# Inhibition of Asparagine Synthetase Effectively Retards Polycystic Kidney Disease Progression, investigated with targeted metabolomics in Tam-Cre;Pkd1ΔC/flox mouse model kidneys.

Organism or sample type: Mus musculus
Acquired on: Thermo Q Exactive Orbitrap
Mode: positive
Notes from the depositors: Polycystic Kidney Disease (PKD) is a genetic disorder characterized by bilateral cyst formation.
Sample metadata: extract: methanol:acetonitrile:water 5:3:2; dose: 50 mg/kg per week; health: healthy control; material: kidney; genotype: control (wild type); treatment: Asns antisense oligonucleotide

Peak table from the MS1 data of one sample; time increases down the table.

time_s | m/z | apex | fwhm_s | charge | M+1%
206 | 129.066 | 2.8e5 | 5 | - | -
206 | 108.056 | 8.8e4 | 7 | - | -
206 | 126.066 | 6.9e4 | 5 | - | -
206 | 454.293 | 2.9e5 | 8 | - | -
206 | 793.529 | 1.2e5 | 3 | 1 | 50
206 | 156.077 | 6.2e4 | 12 | - | -
206 | 542.121 | 1.3e5 | 7 | - | -
206 | 709.515 | 7.6e4 | 10 | - | -
207 | 79.029 | 1.4e5 | 52 | - | -
207 | 742.496 | 5.3e4 | 10 | - | -
208 | 140.082 | 1.6e6 | 3 | - | -
208 | 112.063 | 7.1e4 | 2 | - | -
208 | 520.139 | 6.7e4 | 8 | - | -
208 | 455.296 | 6.6e4 | 8 | - | -
208 | 476.275 | 6.0e4 | 7 | - | -
208 | 128.118 | 1.4e6 | 1 | - | -
208 | 97.076 | 1.2e6 | 2 | - | -
208 | 123.079 | 1.1e6 | 2 | 1 | 7
208 | 122.071 | 5.0e5 | 3 | - | -
208 | 72.044 | 1.2e5 | 3 | - | -
208 | 164.118 | 8.3e4 | 3 | - | -
208 | 284.295 | 6.9e4 | 3 | - | -
208 | 219.135 | 6.7e4 | 8 | - | -
208 | 139.074 | 6.5e4 | 2 | - | -
208 | 144.982 | 7.1e5 | 4 | - | -
208 | 110.522 | 1.3e5 | 3 | - | -
209 | 680.480 | 3.7e5 | 9 | 1 | 40
209 | 708.512 | 1.7e5 | 7 | - | -
209 | 706.496 | 1.5e5 | 8 | - | -
209 | 310.310 | 1.2e5 | 2 | 1 | 25
210 | 110.522 | 8.6e4 | 1 | - | -
210 | 430.381 | 2.0e5 | 8 | - | -
210 | 707.500 | 7.7e4 | 6 | - | -
210 | 130.134 | 7.5e4 | 2 | - | -
211 | 123.079 | 9.9e5 | 2 | - | -
211 | 108.068 | 1.8e5 | 3 | - | -
211 | 431.384 | 6.2e4 | 7 | - | -
211 | 96.068 | 3.2e5 | 3 | - | -
211 | 429.373 | 9.6e4 | 11 | - | -
211 | 277.128 | 6.0e4 | 19 | - | -
